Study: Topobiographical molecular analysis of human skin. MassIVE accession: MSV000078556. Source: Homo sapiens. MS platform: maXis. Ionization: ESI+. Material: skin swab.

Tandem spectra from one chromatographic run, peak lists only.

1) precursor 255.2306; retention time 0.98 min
| m/z | rel. int. |
|---|---|
| 231.9376 | 333 |
| 219.2049 | 375 |
| 217.1919 | 347 |
| 209.2004 | 305 |
| 202.1862 | 555 |
| 201.1851 | 430 |
| 187.1660 | 597 |
| 181.1556 | 555 |
| 174.1665 | 305 |
| 173.1500 | 819 |
| 167.1414 | 999 |
| 164.1502 | 402 |
| 159.1359 | 958 |
| 153.1270 | 680 |
| 151.1498 | 361 |
| 149.1286 | 416 |
| 145.1177 | 278 |
| 144.1110 | 278 |
| 139.1099 | 472 |
| 137.1330 | 500 |
| 135.1173 | 597 |
| 131.1071 | 902 |
| 129.0918 | 597 |
| 126.1050 | 305 |
| 125.0944 | 860 |
| 123.1153 | 555 |
| 122.1117 | 402 |
| 121.0952 | 361 |
| 120.0792 | 305 |
| 117.0926 | 694 |
| 111.1134 | 291 |
| 111.0796 | 527 |
| 110.1060 | 333 |
| 109.0991 | 777 |
| 103.0745 | 555 |
| 97.0651 | 597 |

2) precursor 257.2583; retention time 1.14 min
| m/z | rel. int. |
|---|---|
| 255.2307 | 392 |
| 255.1164 | 274 |
| 239.1535 | 250 |
| 237.2205 | 345 |
| 237.0460 | 250 |
| 231.9283 | 262 |
| 219.2096 | 737 |
| 215.2010 | 250 |
| 205.1838 | 404 |
| 202.1889 | 250 |
| 201.1868 | 476 |
| 199.1641 | 250 |
| 198.8920 | 250 |
| 191.1753 | 262 |
| 177.1571 | 262 |
| 173.1511 | 784 |
| 164.1540 | 262 |
| 163.1449 | 559 |
| 163.0742 | 262 |
| 159.1351 | 274 |
| 156.0902 | 321 |
| 149.1326 | 999 |
| 145.1229 | 452 |
| 139.1083 | 476 |
| 137.1306 | 262 |
| 135.1170 | 285 |
| 131.1050 | 274 |
| 121.0974 | 238 |
| 117.0882 | 452 |
| 115.0758 | 250 |
| 111.1229 | 416 |
| 109.1006 | 452 |
| 107.0836 | 238 |
| 103.0746 | 856 |
| 101.0580 | 309 |
| 96.0901 | 274 |

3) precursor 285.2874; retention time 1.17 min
| m/z | rel. int. |
|---|---|
| 265.2555 | 258 |
| 248.2402 | 201 |
| 243.2287 | 289 |
| 229.2157 | 496 |
| 215.1979 | 522 |
| 209.1843 | 207 |
| 206.1975 | 245 |
| 205.1787 | 277 |
| 201.1822 | 660 |
| 195.1720 | 233 |
| 187.1679 | 434 |
| 181.1562 | 365 |
| 177.1617 | 220 |
| 173.1534 | 383 |
| 167.1419 | 233 |
| 163.1444 | 402 |
| 159.1320 | 377 |
| 157.1252 | 170 |
| 154.1288 | 220 |
| 153.1265 | 264 |
| 152.0382 | 163 |
| 149.1335 | 421 |
| 145.1213 | 471 |
| 139.1108 | 515 |
| 135.1144 | 666 |
| 129.0895 | 176 |
| 125.0944 | 440 |
| 121.0993 | 402 |
| 117.0891 | 490 |
| 115.0752 | 220 |
| 111.1170 | 327 |
| 105.0703 | 170 |
| 104.0741 | 176 |
| 103.0748 | 999 |
| 97.0992 | 415 |
| 95.0848 | 597 |

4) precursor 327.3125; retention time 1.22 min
| m/z | rel. int. |
|---|---|
| 304.2857 | 71 |
| 303.2864 | 163 |
| 287.2843 | 35 |
| 286.2800 | 300 |
| 285.2764 | 999 |
| 268.2720 | 32 |
| 267.2657 | 84 |
| 250.2558 | 27 |
| 249.2549 | 24 |
| 247.2406 | 21 |
| 229.2234 | 21 |
| 227.1991 | 20 |
| 222.2221 | 21 |
| 189.1805 | 22 |
| 187.1720 | 42 |
| 182.1535 | 22 |
| 175.1148 | 21 |
| 171.1360 | 20 |
| 168.1839 | 20 |
| 165.1578 | 30 |
| 163.1531 | 20 |
| 151.1448 | 40 |
| 145.1211 | 22 |
| 141.1619 | 20 |
| 139.1073 | 29 |
| 138.1335 | 23 |
| 137.1309 | 32 |
| 127.1450 | 21 |
| 125.1000 | 22 |
| 123.1151 | 25 |
| 117.0872 | 33 |
| 111.1172 | 26 |
| 109.1003 | 45 |
| 103.0733 | 39 |
| 97.1003 | 34 |
| 95.0854 | 22 |

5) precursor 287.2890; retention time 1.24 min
| m/z | rel. int. |
|---|---|
| 287.2848 | 88 |
| 285.2764 | 999 |
| 269.0975 | 76 |
| 261.2403 | 61 |
| 248.2345 | 61 |
| 243.2107 | 61 |
| 215.2001 | 149 |
| 202.1946 | 70 |
| 201.1834 | 146 |
| 195.1749 | 85 |
| 191.1745 | 79 |
| 187.1648 | 128 |
| 183.0455 | 70 |
| 181.1659 | 79 |
| 173.1518 | 115 |
| 168.1470 | 79 |
| 167.1542 | 64 |
| 150.1346 | 82 |
| 149.1305 | 143 |
| 140.1093 | 76 |
| 139.1115 | 125 |
| 139.0792 | 64 |
| 135.1165 | 161 |
| 131.1077 | 61 |
| 127.1497 | 76 |
| 126.1339 | 88 |
| 126.0937 | 67 |
| 125.0963 | 131 |
| 121.0987 | 94 |
| 117.0901 | 115 |
| 112.0841 | 61 |
| 111.1179 | 125 |
| 109.0995 | 112 |
| 103.0751 | 164 |
| 101.0560 | 61 |
| 97.1010 | 67 |

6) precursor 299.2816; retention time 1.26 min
| m/z | rel. int. |
|---|---|
| 285.2820 | 42 |
| 285.1410 | 37 |
| 277.2636 | 33 |
| 276.2608 | 37 |
| 275.2546 | 165 |
| 258.2480 | 194 |
| 257.3057 | 39 |
| 257.2452 | 999 |
| 256.2673 | 35 |
| 251.0806 | 45 |
| 240.2350 | 35 |
| 239.2361 | 212 |
| 238.2224 | 31 |
| 237.2206 | 26 |
| 227.0883 | 37 |
| 221.2247 | 24 |
| 215.1968 | 33 |
| 191.1820 | 37 |
| 187.1695 | 68 |
| 173.1544 | 26 |
| 165.0250 | 47 |
| 159.1353 | 37 |
| 155.1824 | 39 |
| 154.1267 | 35 |
| 145.1247 | 51 |
| 139.1495 | 49 |
| 138.1336 | 47 |
| 135.1172 | 33 |
| 125.1309 | 37 |
| 125.0956 | 37 |
| 124.1213 | 33 |
| 123.1155 | 33 |
| 117.0889 | 72 |
| 109.0979 | 39 |
| 103.0787 | 37 |
| 95.0870 | 40 |

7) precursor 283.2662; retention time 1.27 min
| m/z | rel. int. |
|---|---|
| 247.2387 | 999 |
| 243.2250 | 411 |
| 241.1499 | 470 |
| 237.2327 | 323 |
| 233.2108 | 323 |
| 230.2267 | 323 |
| 223.2053 | 529 |
| 215.1999 | 735 |
| 201.1824 | 426 |
| 191.1589 | 338 |
| 187.1655 | 602 |
| 181.1566 | 485 |
| 174.1610 | 411 |
| 173.1515 | 852 |
| 167.1387 | 309 |
| 163.1454 | 514 |
| 149.1294 | 323 |
| 145.1212 | 588 |
| 143.1082 | 309 |
| 139.1128 | 573 |
| 135.1171 | 323 |
| 133.0888 | 382 |
| 131.1038 | 470 |
| 129.0881 | 397 |
| 126.0959 | 338 |
| 125.1333 | 309 |
| 125.0956 | 323 |
| 121.1015 | 294 |
| 117.0891 | 867 |
| 113.1304 | 353 |
| 113.0966 | 309 |
| 111.1149 | 367 |
| 109.1055 | 309 |
| 103.0733 | 970 |
| 97.0994 | 970 |
| 95.0845 | 514 |

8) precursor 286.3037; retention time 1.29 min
| m/z | rel. int. |
|---|---|
| 269.2571 | 204 |
| 265.9041 | 223 |
| 251.1749 | 233 |
| 247.2388 | 359 |
| 243.2301 | 349 |
| 233.2126 | 204 |
| 232.2130 | 204 |
| 230.2207 | 213 |
| 229.2144 | 999 |
| 215.1975 | 223 |
| 209.1858 | 369 |
| 201.1820 | 243 |
| 187.1680 | 718 |
| 181.1524 | 223 |
| 173.1530 | 805 |
| 167.1408 | 281 |
| 163.1471 | 495 |
| 154.1291 | 243 |
| 149.1299 | 281 |
| 145.1207 | 543 |
| 139.1079 | 301 |
| 137.1316 | 291 |
| 131.1102 | 194 |
| 125.0940 | 378 |
| 122.1011 | 194 |
| 121.1039 | 369 |
| 115.0757 | 233 |
| 111.1166 | 233 |
| 111.0780 | 262 |
| 109.1011 | 514 |
| 107.0808 | 213 |
| 103.0722 | 446 |
| 101.0589 | 252 |
| 97.0977 | 301 |
| 97.0639 | 204 |
| 89.0557 | 233 |

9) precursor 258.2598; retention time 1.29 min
| m/z | rel. int. |
|---|---|
| 239.1442 | 151 |
| 220.2082 | 194 |
| 219.2054 | 272 |
| 215.2112 | 157 |
| 212.1494 | 139 |
| 205.1808 | 188 |
| 201.1897 | 230 |
| 177.1585 | 139 |
| 170.9098 | 170 |
| 168.1426 | 145 |
| 167.1408 | 157 |
| 164.1373 | 133 |
| 160.1425 | 151 |
| 145.1176 | 224 |
| 139.1111 | 739 |
| 136.1220 | 139 |
| 135.1158 | 157 |
| 132.1119 | 133 |
| 126.0959 | 163 |
| 125.1333 | 194 |
| 125.0940 | 188 |
| 123.1137 | 254 |
| 121.1002 | 206 |
| 117.0898 | 424 |
| 115.0749 | 133 |
| 111.1179 | 145 |
| 111.0771 | 139 |
| 109.0981 | 200 |
| 107.0867 | 212 |
| 105.0825 | 145 |
| 104.0776 | 248 |
| 103.0752 | 999 |
| 101.0582 | 436 |
| 97.1002 | 157 |
| 97.0650 | 206 |
| 95.0826 | 279 |

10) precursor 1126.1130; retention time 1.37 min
| m/z | rel. int. |
|---|---|
| 943.9927 | 46 |
| 923.0020 | 49 |
| 922.9544 | 63 |
| 922.0084 | 303 |
| 799.3544 | 63 |
| 789.9987 | 142 |
| 738.0159 | 66 |
| 677.9678 | 49 |
| 207.0979 | 79 |
| 206.0976 | 162 |
| 205.0959 | 999 |
| 203.0550 | 69 |
| 189.0723 | 175 |
| 188.0695 | 646 |
| 146.0581 | 254 |
| 118.0649 | 59 |

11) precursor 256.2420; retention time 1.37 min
| m/z | rel. int. |
|---|---|
| 240.2340 | 305 |
| 237.2201 | 670 |
| 237.1042 | 292 |
| 233.2070 | 292 |
| 220.2148 | 317 |
| 219.2092 | 512 |
| 213.1846 | 317 |
| 201.1838 | 268 |
| 178.1641 | 268 |
| 171.1387 | 402 |
| 170.9307 | 341 |
| 167.1402 | 475 |
| 163.1492 | 390 |
| 163.1277 | 646 |
| 163.0693 | 268 |
| 159.1385 | 329 |
| 153.1304 | 597 |
| 152.9196 | 268 |
| 150.1346 | 280 |
| 149.1292 | 463 |
| 141.0651 | 268 |
| 139.1106 | 256 |
| 137.0422 | 280 |
| 131.1045 | 256 |
| 125.0942 | 402 |
| 121.0987 | 305 |
| 117.0905 | 999 |
| 115.0769 | 268 |
| 113.0925 | 268 |
| 111.0781 | 268 |
| 110.1008 | 244 |
| 109.1006 | 500 |
| 105.0337 | 268 |
| 103.0747 | 914 |
| 97.0631 | 475 |
| 89.0616 | 268 |

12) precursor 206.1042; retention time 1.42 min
| m/z | rel. int. |
|---|---|
| 189.0736 | 118 |
| 188.0685 | 999 |
| 187.0780 | 45 |
| 184.9359 | 35 |
| 183.0293 | 42 |
| 171.0580 | 38 |
| 170.0599 | 38 |
| 159.0902 | 44 |
| 147.0624 | 69 |
| 146.0593 | 306 |
| 145.0840 | 42 |
| 144.0796 | 106 |
| 144.0560 | 38 |
| 143.0711 | 95 |
| 141.1217 | 45 |
| 138.9854 | 35 |
| 132.0810 | 106 |
| 131.0758 | 42 |
| 130.0624 | 133 |
| 118.0654 | 100 |
| 117.0570 | 69 |
| 116.0611 | 36 |
| 115.0535 | 78 |
| 95.0851 | 84 |
| 91.0556 | 36 |

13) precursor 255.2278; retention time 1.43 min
| m/z | rel. int. |
|---|---|
| 253.0691 | 256 |
| 229.2174 | 256 |
| 219.2081 | 256 |
| 215.2044 | 307 |
| 213.9238 | 371 |
| 211.0649 | 320 |
| 207.1149 | 282 |
| 199.9308 | 333 |
| 197.1882 | 282 |
| 187.1668 | 371 |
| 181.1540 | 307 |
| 167.1413 | 295 |
| 153.1223 | 256 |
| 149.1304 | 410 |
| 139.1105 | 525 |
| 135.1138 | 602 |
| 133.9112 | 269 |
| 131.1077 | 243 |
| 129.1256 | 282 |
| 125.1311 | 371 |
| 125.0964 | 359 |
| 121.1031 | 256 |
| 118.0947 | 384 |
| 117.0964 | 320 |
| 115.0737 | 359 |
| 113.1009 | 269 |
| 111.1137 | 577 |
| 111.0858 | 371 |
| 109.1006 | 999 |
| 105.0316 | 295 |
| 104.0802 | 282 |
| 103.0723 | 538 |
| 101.0600 | 243 |
| 98.0685 | 371 |
| 97.1014 | 243 |
| 97.0611 | 307 |

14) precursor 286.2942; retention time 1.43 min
| m/z | rel. int. |
|---|---|
| 265.2510 | 142 |
| 261.2482 | 210 |
| 248.2513 | 121 |
| 229.2158 | 221 |
| 215.2022 | 484 |
| 210.1907 | 142 |
| 209.1867 | 121 |
| 203.1853 | 121 |
| 202.1833 | 184 |
| 201.1818 | 242 |
| 191.1775 | 200 |
| 187.1679 | 415 |
| 171.1074 | 137 |
| 167.1418 | 305 |
| 163.1463 | 305 |
| 159.1954 | 116 |
| 159.1343 | 179 |
| 153.1264 | 321 |
| 149.1292 | 379 |
| 145.1180 | 195 |
| 143.1031 | 174 |
| 139.1096 | 479 |
| 137.1283 | 116 |
| 135.1143 | 210 |
| 132.1067 | 121 |
| 131.1062 | 189 |
| 125.0933 | 205 |
| 123.1142 | 110 |
| 117.0891 | 268 |
| 111.1158 | 137 |
| 109.1011 | 210 |
| 108.0883 | 121 |
| 107.0831 | 158 |
| 103.0728 | 999 |
| 101.0611 | 137 |
| 97.1035 | 237 |

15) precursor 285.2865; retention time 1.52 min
| m/z | rel. int. |
|---|---|
| 283.2640 | 265 |
| 271.1462 | 265 |
| 267.1396 | 241 |
| 253.1925 | 241 |
| 243.2286 | 722 |
| 233.1836 | 289 |
| 233.0895 | 313 |
| 223.2087 | 277 |
| 215.1964 | 975 |
| 209.1889 | 253 |
| 205.1848 | 265 |
| 191.0885 | 265 |
| 187.1662 | 999 |
| 182.1482 | 241 |
| 178.1663 | 277 |
| 173.1545 | 253 |
| 168.1478 | 241 |
| 167.1418 | 421 |
| 163.1450 | 241 |
| 159.1384 | 241 |
| 153.1272 | 843 |
| 146.1275 | 253 |
| 139.1096 | 277 |
| 131.1032 | 457 |
| 125.0955 | 493 |
| 123.1155 | 349 |
| 121.1009 | 253 |
| 117.0902 | 518 |
| 111.0802 | 397 |
| 109.0985 | 457 |
| 107.0832 | 229 |
| 103.0750 | 747 |
| 97.0984 | 277 |
| 97.0626 | 241 |
| 95.0835 | 843 |
| 93.0749 | 253 |

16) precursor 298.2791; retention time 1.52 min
| m/z | rel. int. |
|---|---|
| 279.1698 | 32 |
| 276.2625 | 52 |
| 275.2566 | 311 |
| 262.0474 | 39 |
| 259.2419 | 33 |
| 258.2514 | 98 |
| 257.2460 | 999 |
| 256.2131 | 30 |
| 255.2149 | 35 |
| 247.1049 | 36 |
| 239.2359 | 270 |
| 238.2198 | 36 |
| 237.2269 | 35 |
| 222.2310 | 41 |
| 221.2224 | 28 |
| 219.2126 | 36 |
| 213.1817 | 30 |
| 201.1835 | 32 |
| 196.9984 | 43 |
| 187.1640 | 22 |
| 182.8707 | 30 |
| 173.1516 | 63 |
| 167.1413 | 35 |
| 165.1552 | 30 |
| 159.1328 | 49 |
| 153.1311 | 35 |
| 139.1108 | 62 |
| 131.0463 | 30 |
| 125.0955 | 30 |
| 123.1166 | 33 |
| 117.0925 | 35 |
| 115.0737 | 41 |
| 109.1018 | 73 |
| 103.0726 | 30 |
| 95.0832 | 57 |
| 93.0719 | 30 |

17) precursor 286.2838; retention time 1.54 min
| m/z | rel. int. |
|---|---|
| 286.2803 | 999 |
| 265.2380 | 190 |
| 248.7734 | 120 |
| 248.2397 | 153 |
| 247.2401 | 213 |
| 243.2252 | 130 |
| 229.2140 | 148 |
| 219.1970 | 130 |
| 215.1972 | 620 |
| 209.1851 | 157 |
| 201.1869 | 365 |
| 187.1739 | 125 |
| 181.1577 | 139 |
| 173.1512 | 319 |
| 164.1449 | 120 |
| 163.1479 | 370 |
| 159.1373 | 264 |
| 153.1581 | 116 |
| 153.1275 | 167 |
| 145.1192 | 472 |
| 144.1467 | 116 |
| 139.1109 | 148 |
| 135.1166 | 240 |
| 131.1048 | 333 |
| 125.0949 | 388 |
| 123.1151 | 167 |
| 121.0998 | 444 |
| 117.0899 | 439 |
| 112.1177 | 116 |
| 111.8947 | 120 |
| 109.0998 | 185 |
| 107.0825 | 208 |
| 103.0740 | 786 |
| 101.0585 | 208 |
| 97.0998 | 180 |
| 95.0843 | 250 |

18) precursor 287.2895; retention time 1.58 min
| m/z | rel. int. |
|---|---|
| 287.2926 | 135 |
| 285.3224 | 77 |
| 285.2780 | 999 |
| 268.2633 | 80 |
| 247.2426 | 115 |
| 244.2319 | 70 |
| 237.0859 | 67 |
| 233.2080 | 128 |
| 230.2207 | 83 |
| 229.2138 | 112 |
| 215.1996 | 141 |
| 201.1807 | 99 |
| 197.9036 | 74 |
| 191.1766 | 93 |
| 187.1696 | 83 |
| 173.1525 | 160 |
| 169.9626 | 80 |
| 167.1440 | 102 |
| 164.1502 | 106 |
| 157.1577 | 86 |
| 155.1280 | 80 |
| 153.1265 | 99 |
| 149.1354 | 128 |
| 143.1056 | 118 |
| 140.1199 | 86 |
| 139.1105 | 192 |
| 125.0928 | 173 |
| 121.0988 | 157 |
| 118.0919 | 64 |
| 117.0896 | 189 |
| 109.0962 | 77 |
| 107.0835 | 64 |
| 104.0783 | 64 |
| 103.0743 | 170 |
| 101.0591 | 77 |
| 97.1030 | 80 |

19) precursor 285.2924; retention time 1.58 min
| m/z | rel. int. |
|---|---|
| 267.2696 | 244 |
| 265.2545 | 304 |
| 247.2384 | 392 |
| 243.2312 | 222 |
| 233.2109 | 200 |
| 229.1194 | 200 |
| 220.0757 | 215 |
| 215.2017 | 489 |
| 205.1768 | 244 |
| 201.1814 | 318 |
| 191.1681 | 266 |
| 187.1699 | 452 |
| 181.1578 | 326 |
| 173.1538 | 429 |
| 167.1454 | 185 |
| 165.0940 | 178 |
| 163.1470 | 296 |
| 159.1365 | 333 |
| 155.1825 | 178 |
| 153.1263 | 311 |
| 149.1320 | 252 |
| 139.1103 | 725 |
| 136.1225 | 644 |
| 135.1163 | 555 |
| 129.0906 | 207 |
| 127.0959 | 192 |
| 125.1290 | 200 |
| 125.0942 | 592 |
| 123.1148 | 474 |
| 121.0977 | 266 |
| 117.0900 | 429 |
| 111.0781 | 252 |
| 103.0745 | 999 |
| 101.0581 | 178 |
| 95.0841 | 281 |
| 91.0545 | 178 |

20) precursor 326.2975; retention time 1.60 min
| m/z | rel. int. |
|---|---|
| 305.2930 | 26 |
| 304.2888 | 46 |
| 303.2871 | 217 |
| 286.2805 | 193 |
| 285.2776 | 999 |
| 267.2680 | 179 |
| 265.2576 | 30 |
| 255.1198 | 19 |
| 241.2429 | 21 |
| 229.2162 | 36 |
| 223.2429 | 18 |
| 215.2014 | 35 |
| 207.2210 | 20 |
| 205.1815 | 19 |
| 201.1857 | 23 |
| 191.1766 | 37 |
| 187.1660 | 32 |
| 186.0543 | 22 |
| 185.1903 | 17 |
| 163.1633 | 18 |
| 153.1558 | 17 |
| 153.1232 | 24 |
| 149.1287 | 28 |
| 141.1620 | 20 |
| 137.1321 | 35 |
| 135.1173 | 23 |
| 129.0940 | 18 |
| 125.0956 | 23 |
| 123.1144 | 60 |
| 113.1348 | 17 |
| 111.1172 | 34 |
| 109.1027 | 53 |
| 103.0741 | 34 |
| 101.0561 | 20 |
| 97.0994 | 45 |
| 96.0882 | 32 |

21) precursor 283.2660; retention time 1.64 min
| m/z | rel. int. |
|---|---|
| 275.2605 | 234 |
| 265.2532 | 279 |
| 248.2489 | 207 |
| 247.2406 | 603 |
| 243.2279 | 549 |
| 242.1638 | 207 |
| 229.2119 | 279 |
| 219.1976 | 378 |
| 215.1951 | 234 |
| 205.1739 | 225 |
| 199.1670 | 333 |
| 195.1674 | 216 |
| 187.1683 | 369 |
| 177.1614 | 369 |
| 174.1559 | 243 |
| 173.1506 | 369 |
| 171.1370 | 315 |
| 168.1453 | 216 |
| 153.1258 | 504 |
| 149.1302 | 504 |
| 146.1252 | 216 |
| 145.1221 | 477 |
| 139.1090 | 369 |
| 137.1299 | 270 |
| 135.1158 | 828 |
| 127.1161 | 207 |
| 125.0938 | 675 |
| 123.1148 | 486 |
| 117.0905 | 864 |
| 111.0808 | 423 |
| 107.0837 | 432 |
| 104.0821 | 207 |
| 103.0736 | 999 |
| 101.0603 | 495 |
| 95.0862 | 207 |
| 93.0689 | 297 |

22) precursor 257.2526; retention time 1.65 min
| m/z | rel. int. |
|---|---|
| 241.0266 | 424 |
| 237.2213 | 409 |
| 231.9375 | 363 |
| 219.2115 | 318 |
| 212.7842 | 303 |
| 205.1790 | 303 |
| 201.1811 | 515 |
| 195.9895 | 318 |
| 187.1702 | 681 |
| 173.1492 | 303 |
| 167.1644 | 333 |
| 163.1450 | 575 |
| 163.0757 | 288 |
| 162.0781 | 333 |
| 153.1281 | 832 |
| 151.1497 | 348 |
| 149.1341 | 772 |
| 145.1228 | 681 |
| 143.1024 | 318 |
| 141.1218 | 303 |
| 139.1143 | 515 |
| 135.1156 | 348 |
| 131.1024 | 590 |
| 125.0959 | 999 |
| 124.9355 | 303 |
| 123.1133 | 575 |
| 117.0899 | 968 |
| 111.1137 | 318 |
| 104.0765 | 303 |
| 103.0735 | 954 |
| 99.0812 | 303 |
| 97.0981 | 363 |
| 97.0621 | 333 |
| 96.0901 | 394 |
| 95.0890 | 288 |
| 89.0595 | 288 |

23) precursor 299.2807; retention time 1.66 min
| m/z | rel. int. |
|---|---|
| 276.2569 | 69 |
| 275.2579 | 241 |
| 273.2159 | 33 |
| 260.2547 | 31 |
| 259.2523 | 30 |
| 258.2480 | 231 |
| 257.2464 | 999 |
| 240.2417 | 65 |
| 239.2319 | 187 |
| 237.2240 | 30 |
| 233.0622 | 30 |
| 219.2152 | 38 |
| 215.1983 | 44 |
| 201.1818 | 60 |
| 174.1585 | 31 |
| 165.1680 | 36 |
| 161.0975 | 31 |
| 153.1262 | 39 |
| 150.1334 | 35 |
| 145.0936 | 31 |
| 141.0934 | 30 |
| 139.1073 | 30 |
| 137.1294 | 31 |
| 135.1140 | 33 |
| 133.1003 | 31 |
| 131.1009 | 52 |
| 125.0933 | 39 |
| 124.1213 | 35 |
| 123.1146 | 33 |
| 117.0871 | 30 |
| 115.0545 | 33 |
| 111.1179 | 36 |
| 109.1000 | 33 |
| 103.0749 | 47 |
| 97.1022 | 35 |
| 95.0850 | 79 |

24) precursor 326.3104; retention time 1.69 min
| m/z | rel. int. |
|---|---|
| 304.2891 | 44 |
| 303.2885 | 294 |
| 297.2145 | 24 |
| 288.0423 | 22 |
| 287.2850 | 74 |
| 286.2807 | 231 |
| 285.2779 | 999 |
| 285.1276 | 22 |
| 268.2671 | 69 |
| 267.2660 | 130 |
| 266.2626 | 29 |
| 247.2426 | 20 |
| 247.2207 | 20 |
| 242.0185 | 22 |
| 239.9784 | 20 |
| 219.1888 | 20 |
| 201.1811 | 27 |
| 197.2274 | 20 |
| 175.9974 | 20 |
| 173.1525 | 43 |
| 171.1335 | 27 |
| 171.1012 | 23 |
| 155.1810 | 27 |
| 151.1454 | 23 |
| 141.1615 | 21 |
| 137.1312 | 41 |
| 127.1453 | 24 |
| 125.1356 | 23 |
| 123.1170 | 66 |
| 115.0742 | 30 |
| 111.1117 | 31 |
| 109.0993 | 49 |
| 103.0751 | 56 |
| 96.0901 | 21 |
| 95.0868 | 39 |
| 89.0614 | 20 |

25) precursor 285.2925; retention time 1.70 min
| m/z | rel. int. |
|---|---|
| 283.1508 | 330 |
| 270.1944 | 230 |
| 266.2588 | 399 |
| 261.2393 | 290 |
| 247.2349 | 300 |
| 243.2324 | 380 |
| 229.2167 | 370 |
| 215.1976 | 280 |
| 210.1879 | 230 |
| 202.1906 | 380 |
| 201.1831 | 450 |
| 196.1767 | 230 |
| 187.1672 | 649 |
| 185.1523 | 230 |
| 181.1568 | 380 |
| 177.1606 | 270 |
| 171.1379 | 380 |
| 167.1428 | 340 |
| 163.1464 | 559 |
| 159.1348 | 280 |
| 149.1292 | 540 |
| 145.1209 | 290 |
| 139.1116 | 390 |
| 137.1355 | 240 |
| 135.1157 | 380 |
| 131.1050 | 370 |
| 117.0897 | 999 |
| 115.1078 | 220 |
| 115.0733 | 240 |
| 111.1200 | 230 |
| 111.0798 | 759 |
| 109.1032 | 240 |
| 103.0743 | 969 |
| 99.0782 | 230 |
| 97.0989 | 370 |
| 95.0839 | 340 |

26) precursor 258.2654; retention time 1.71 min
| m/z | rel. int. |
|---|---|
| 256.2595 | 291 |
| 240.1324 | 277 |
| 237.2219 | 638 |
| 233.2157 | 527 |
| 220.2172 | 305 |
| 220.1936 | 291 |
| 219.2058 | 347 |
| 215.2003 | 291 |
| 213.0134 | 305 |
| 202.1927 | 305 |
| 201.1862 | 291 |
| 191.1586 | 541 |
| 187.1680 | 999 |
| 182.1589 | 291 |
| 181.1541 | 277 |
| 177.1619 | 319 |
| 173.1503 | 277 |
| 168.9196 | 264 |
| 168.1401 | 375 |
| 159.1339 | 680 |
| 139.1106 | 805 |
| 135.1149 | 333 |
| 132.1022 | 291 |
| 131.1020 | 264 |
| 127.1071 | 319 |
| 125.0925 | 458 |
| 121.0996 | 375 |
| 117.0912 | 777 |
| 115.0758 | 291 |
| 111.1159 | 319 |
| 111.0781 | 791 |
| 109.0999 | 596 |
| 103.0751 | 708 |
| 101.0589 | 500 |
| 95.0848 | 652 |
| 91.0518 | 264 |

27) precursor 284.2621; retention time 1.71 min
| m/z | rel. int. |
|---|---|
| 247.2406 | 283 |
| 243.2295 | 226 |
| 241.0050 | 207 |
| 223.0646 | 198 |
| 219.0917 | 236 |
| 215.9191 | 236 |
| 215.1961 | 330 |
| 204.9746 | 189 |
| 201.1854 | 377 |
| 195.1712 | 424 |
| 191.1717 | 254 |
| 187.1690 | 462 |
| 181.1594 | 320 |
| 173.1514 | 358 |
| 167.1450 | 292 |
| 163.1484 | 236 |
| 161.0421 | 198 |
| 153.1259 | 405 |
| 149.1317 | 273 |
| 143.1068 | 198 |
| 139.1100 | 368 |
| 135.1155 | 311 |
| 131.1079 | 254 |
| 126.1027 | 254 |
| 125.1334 | 217 |
| 125.0940 | 565 |
| 123.1310 | 226 |
| 123.1143 | 217 |
| 117.0897 | 999 |
| 115.0758 | 207 |
| 111.1143 | 368 |
| 104.0782 | 217 |
| 103.0733 | 509 |
| 101.0580 | 339 |
| 98.0646 | 217 |
| 97.1023 | 311 |

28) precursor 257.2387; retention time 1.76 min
| m/z | rel. int. |
|---|---|
| 255.1165 | 210 |
| 238.2321 | 260 |
| 223.0973 | 230 |
| 219.2144 | 340 |
| 213.9290 | 250 |
| 191.1600 | 350 |
| 187.1651 | 230 |
| 181.1554 | 200 |
| 177.1623 | 240 |
| 173.1505 | 210 |
| 167.1079 | 210 |
| 163.1471 | 220 |
| 162.9094 | 200 |
| 159.1387 | 539 |
| 154.1316 | 290 |
| 153.1290 | 210 |
| 149.1354 | 230 |
| 145.1260 | 260 |
| 143.1032 | 400 |
| 139.1133 | 260 |
| 136.1221 | 210 |
| 135.1136 | 340 |
| 131.1054 | 210 |
| 129.0889 | 310 |
| 121.0995 | 440 |
| 118.0940 | 210 |
| 117.0901 | 400 |
| 115.0744 | 420 |
| 111.1159 | 450 |
| 109.0984 | 210 |
| 105.0337 | 210 |
| 103.0744 | 999 |
| 99.0792 | 200 |
| 97.1007 | 240 |
| 95.0835 | 210 |
| 90.0699 | 200 |

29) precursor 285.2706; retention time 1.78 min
| m/z | rel. int. |
|---|---|
| 283.2507 | 287 |
| 247.2369 | 405 |
| 247.0081 | 227 |
| 229.2166 | 277 |
| 215.2004 | 554 |
| 209.1875 | 326 |
| 206.2004 | 237 |
| 205.1857 | 218 |
| 194.2095 | 237 |
| 191.1854 | 257 |
| 178.1721 | 218 |
| 177.1650 | 524 |
| 174.1612 | 227 |
| 173.1501 | 445 |
| 167.1420 | 435 |
| 165.1604 | 237 |
| 165.0710 | 218 |
| 163.1497 | 287 |
| 159.1373 | 297 |
| 155.1800 | 208 |
| 153.1285 | 277 |
| 149.1316 | 761 |
| 145.1212 | 297 |
| 139.1097 | 208 |
| 137.1357 | 257 |
| 135.1150 | 663 |
| 131.1027 | 237 |
| 126.0982 | 227 |
| 125.1334 | 247 |
| 125.0943 | 633 |
| 123.1184 | 227 |
| 117.0896 | 544 |
| 115.0764 | 287 |
| 113.0946 | 218 |
| 109.1005 | 208 |
| 103.0750 | 999 |

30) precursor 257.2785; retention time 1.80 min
| m/z | rel. int. |
|---|---|
| 252.9459 | 227 |
| 237.2173 | 227 |
| 223.2132 | 216 |
| 219.2062 | 474 |
| 205.1797 | 196 |
| 201.1840 | 247 |
| 199.0324 | 206 |
| 195.1762 | 227 |
| 187.1673 | 453 |
| 177.1571 | 175 |
| 177.0064 | 268 |
| 174.1533 | 196 |
| 173.1517 | 391 |
| 161.0270 | 196 |
| 159.1361 | 340 |
| 153.1230 | 227 |
| 149.1302 | 330 |
| 146.9965 | 206 |
| 145.1215 | 474 |
| 139.1104 | 432 |
| 137.1307 | 227 |
| 131.1045 | 196 |
| 125.0956 | 237 |
| 123.1178 | 330 |
| 122.1029 | 216 |
| 121.1020 | 196 |
| 117.0898 | 484 |
| 111.0824 | 247 |
| 109.0996 | 165 |
| 107.0855 | 206 |
| 105.0378 | 268 |
| 103.0733 | 999 |
| 101.0601 | 216 |
| 97.1018 | 463 |
| 95.0852 | 196 |

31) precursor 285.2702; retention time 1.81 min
| m/z | rel. int. |
|---|---|
| 283.1506 | 305 |
| 265.2500 | 313 |
| 247.2357 | 609 |
| 244.2308 | 330 |
| 243.2263 | 288 |
| 219.1956 | 271 |
| 215.1979 | 466 |
| 209.1918 | 330 |
| 205.2025 | 246 |
| 201.1828 | 559 |
| 191.1754 | 305 |
| 188.0910 | 237 |
| 187.1656 | 593 |
| 181.1575 | 576 |
| 173.1537 | 288 |
| 167.1420 | 466 |
| 163.1489 | 381 |
| 159.1363 | 609 |
| 153.1272 | 457 |
| 151.1522 | 322 |
| 149.1295 | 618 |
| 145.1232 | 466 |
| 143.1008 | 288 |
| 139.1107 | 364 |
| 135.1156 | 770 |
| 131.1040 | 423 |
| 129.0926 | 406 |
| 125.0953 | 660 |
| 121.1002 | 491 |
| 117.0900 | 999 |
| 112.1152 | 229 |
| 111.1185 | 542 |
| 111.0809 | 500 |
| 109.1001 | 618 |
| 103.0735 | 829 |
| 101.0575 | 322 |

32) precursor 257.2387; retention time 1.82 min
| m/z | rel. int. |
|---|---|
| 246.1340 | 390 |
| 241.1934 | 343 |
| 239.2398 | 328 |
| 237.2482 | 390 |
| 219.2096 | 359 |
| 215.0553 | 312 |
| 201.1851 | 562 |
| 197.1269 | 312 |
| 195.1725 | 312 |
| 191.1747 | 390 |
| 187.1688 | 422 |
| 184.1150 | 328 |
| 183.1693 | 328 |
| 181.1582 | 390 |
| 178.1695 | 328 |
| 173.1540 | 921 |
| 164.1553 | 390 |
| 153.1286 | 312 |
| 151.0300 | 390 |
| 145.1202 | 390 |
| 139.1503 | 328 |
| 138.1359 | 328 |
| 137.1309 | 312 |
| 131.1052 | 500 |
| 129.0893 | 312 |
| 125.1302 | 343 |
| 125.0953 | 328 |
| 123.0494 | 328 |
| 117.0895 | 999 |
| 111.1285 | 468 |
| 111.0814 | 343 |
| 107.0864 | 375 |
| 105.0337 | 359 |
| 103.0760 | 796 |
| 95.0832 | 671 |
| 93.0739 | 312 |

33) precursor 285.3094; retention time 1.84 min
| m/z | rel. int. |
|---|---|
| 283.1619 | 195 |
| 265.2499 | 187 |
| 265.1107 | 187 |
| 260.1842 | 187 |
| 253.0945 | 187 |
| 247.2407 | 219 |
| 243.2313 | 235 |
| 229.2127 | 463 |
| 215.1980 | 479 |
| 201.1848 | 333 |
| 188.1647 | 187 |
| 187.1692 | 999 |
| 186.1519 | 195 |
| 185.1469 | 227 |
| 167.1522 | 179 |
| 165.1642 | 179 |
| 159.1313 | 211 |
| 153.1252 | 609 |
| 144.1110 | 187 |
| 143.1008 | 211 |
| 139.1114 | 309 |
| 135.1164 | 430 |
| 131.1054 | 309 |
| 126.1027 | 179 |
| 123.1158 | 357 |
| 122.1029 | 284 |
| 121.0996 | 479 |
| 117.0906 | 292 |
| 115.0734 | 560 |
| 111.1183 | 179 |
| 111.0794 | 260 |
| 107.0847 | 244 |
| 103.0745 | 357 |
| 97.0631 | 309 |
| 94.0759 | 195 |
| 89.0620 | 244 |

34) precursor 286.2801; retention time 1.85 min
| m/z | rel. int. |
|---|---|
| 286.2813 | 999 |
| 271.2544 | 195 |
| 265.2548 | 265 |
| 243.2281 | 320 |
| 233.2097 | 296 |
| 219.2041 | 172 |
| 201.1807 | 414 |
| 195.1729 | 351 |
| 191.1772 | 203 |
| 187.1709 | 226 |
| 181.1644 | 359 |
| 173.1539 | 382 |
| 163.1497 | 242 |
| 162.0656 | 164 |
| 159.1445 | 265 |
| 153.1271 | 328 |
| 151.1522 | 156 |
| 149.1316 | 234 |
| 145.1200 | 507 |
| 142.1677 | 156 |
| 141.1629 | 211 |
| 139.1103 | 476 |
| 137.1307 | 203 |
| 135.1131 | 320 |
| 131.1069 | 234 |
| 125.0949 | 289 |
| 123.1135 | 156 |
| 117.0883 | 172 |
| 115.0732 | 336 |
| 112.0799 | 156 |
| 111.1348 | 156 |
| 111.1153 | 265 |
| 111.0793 | 320 |
| 109.1002 | 258 |
| 107.0862 | 195 |
| 103.0747 | 304 |

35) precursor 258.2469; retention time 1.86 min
| m/z | rel. int. |
|---|---|
| 258.2498 | 999 |
| 247.2176 | 253 |
| 240.1509 | 291 |
| 234.2110 | 253 |
| 233.0063 | 379 |
| 220.1937 | 266 |
| 219.2112 | 417 |
| 215.2006 | 734 |
| 214.9212 | 253 |
| 205.1740 | 278 |
| 202.1829 | 266 |
| 201.1836 | 569 |
| 195.1805 | 291 |
| 187.1688 | 278 |
| 179.0783 | 278 |
| 174.9703 | 253 |
| 174.1507 | 266 |
| 173.1552 | 304 |
| 163.1472 | 253 |
| 159.1337 | 291 |
| 153.1275 | 443 |
| 149.1303 | 253 |
| 145.1189 | 734 |
| 135.1147 | 291 |
| 131.1063 | 253 |
| 125.0979 | 240 |
| 121.1003 | 253 |
| 117.0900 | 392 |
| 110.1018 | 304 |
| 108.0896 | 392 |
| 107.0830 | 240 |
| 104.0783 | 253 |
| 103.0768 | 860 |
| 101.0621 | 594 |
| 97.0651 | 443 |
| 95.0854 | 240 |

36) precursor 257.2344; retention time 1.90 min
| m/z | rel. int. |
|---|---|
| 240.1490 | 379 |
| 239.1458 | 724 |
| 239.0534 | 345 |
| 229.0638 | 345 |
| 219.2085 | 603 |
| 213.1816 | 414 |
| 213.0161 | 345 |
| 205.1339 | 414 |
| 197.0318 | 414 |
| 195.1675 | 362 |
| 188.1744 | 551 |
| 181.1540 | 327 |
| 181.0924 | 327 |
| 179.0994 | 327 |
| 178.9158 | 327 |
| 178.1640 | 379 |
| 173.1497 | 999 |
| 167.1412 | 414 |
| 159.1368 | 776 |
| 151.1447 | 345 |
| 149.1351 | 431 |
| 147.0687 | 327 |
| 145.1163 | 431 |
| 139.1119 | 517 |
| 135.1136 | 706 |
| 131.1080 | 482 |
| 129.0918 | 327 |
| 126.1227 | 379 |
| 125.1313 | 327 |
| 125.1015 | 706 |
| 117.0894 | 637 |
| 107.0850 | 431 |
| 103.0743 | 965 |
| 101.0600 | 327 |
| 97.0983 | 327 |
| 95.0870 | 379 |

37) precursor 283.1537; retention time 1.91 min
| m/z | rel. int. |
|---|---|
| 281.1324 | 500 |
| 265.2469 | 281 |
| 253.0627 | 227 |
| 249.1875 | 245 |
| 247.2356 | 690 |
| 243.2757 | 191 |
| 243.2342 | 472 |
| 223.0883 | 218 |
| 219.1966 | 309 |
| 217.8603 | 227 |
| 216.2011 | 336 |
| 215.2024 | 209 |
| 205.1966 | 209 |
| 201.1815 | 436 |
| 195.1689 | 191 |
| 191.0747 | 191 |
| 185.0521 | 191 |
| 183.1746 | 209 |
| 183.0616 | 227 |
| 177.1590 | 381 |
| 171.1412 | 227 |
| 167.1454 | 227 |
| 163.1466 | 218 |
| 160.1375 | 236 |
| 153.1655 | 218 |
| 153.1238 | 309 |
| 149.1363 | 581 |
| 143.1031 | 200 |
| 139.1109 | 400 |
| 135.1141 | 999 |
| 133.0819 | 200 |
| 117.0898 | 254 |
| 109.0952 | 182 |
| 103.0749 | 436 |
| 101.0620 | 191 |
| 95.0853 | 318 |

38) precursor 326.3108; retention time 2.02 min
| m/z | rel. int. |
|---|---|
| 311.1039 | 33 |
| 306.1060 | 33 |
| 303.2897 | 239 |
| 300.9795 | 33 |
| 294.1752 | 38 |
| 287.2786 | 65 |
| 287.2330 | 35 |
| 286.2825 | 193 |
| 285.2782 | 999 |
| 283.2607 | 38 |
| 268.2705 | 37 |
| 267.2685 | 174 |
| 266.2514 | 38 |
| 265.2518 | 53 |
| 249.2566 | 55 |
| 247.2300 | 35 |
| 219.1941 | 35 |
| 215.2011 | 33 |
| 209.0423 | 35 |
| 196.1761 | 35 |
| 191.1793 | 78 |
| 187.1658 | 88 |
| 177.1601 | 33 |
| 173.1473 | 35 |
| 163.1506 | 35 |
| 135.1126 | 38 |
| 127.1116 | 43 |
| 117.0937 | 38 |
| 111.1180 | 43 |
| 109.0983 | 38 |
| 105.9833 | 35 |
| 103.0749 | 48 |
| 102.0639 | 46 |
| 97.1003 | 35 |
| 97.0631 | 33 |
| 95.0888 | 41 |

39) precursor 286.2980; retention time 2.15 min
| m/z | rel. int. |
|---|---|
| 276.1452 | 450 |
| 271.1724 | 383 |
| 268.1504 | 416 |
| 267.2709 | 383 |
| 266.1475 | 583 |
| 265.2466 | 333 |
| 248.0403 | 350 |
| 245.0154 | 400 |
| 243.2299 | 550 |
| 243.0587 | 350 |
| 243.0184 | 366 |
| 234.1318 | 616 |
| 229.2141 | 383 |
| 227.1062 | 366 |
| 216.2130 | 366 |
| 215.1989 | 999 |
| 214.1872 | 333 |
| 211.1314 | 383 |
| 201.1843 | 666 |
| 191.1902 | 333 |
| 187.1659 | 416 |
| 185.1901 | 383 |
| 185.1162 | 333 |
| 184.1203 | 450 |
| 173.1524 | 849 |
| 150.1394 | 416 |
| 149.1302 | 333 |
| 130.0694 | 333 |
| 127.1430 | 500 |
| 123.1155 | 350 |
| 117.0886 | 533 |
| 114.0544 | 383 |
| 103.0729 | 500 |
| 101.0740 | 350 |
| 97.0983 | 666 |
| 95.0851 | 683 |

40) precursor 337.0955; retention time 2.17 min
| m/z | rel. int. |
|---|---|
| 335.1990 | 465 |
| 335.1444 | 604 |
| 319.1754 | 558 |
| 306.7289 | 511 |
| 259.0631 | 511 |
| 205.0231 | 465 |
| 191.0638 | 558 |
| 186.0868 | 999 |
| 167.0745 | 581 |
| 142.0610 | 441 |
| 140.9967 | 441 |
| 138.0635 | 488 |
| 136.0757 | 441 |
| 116.0654 | 604 |
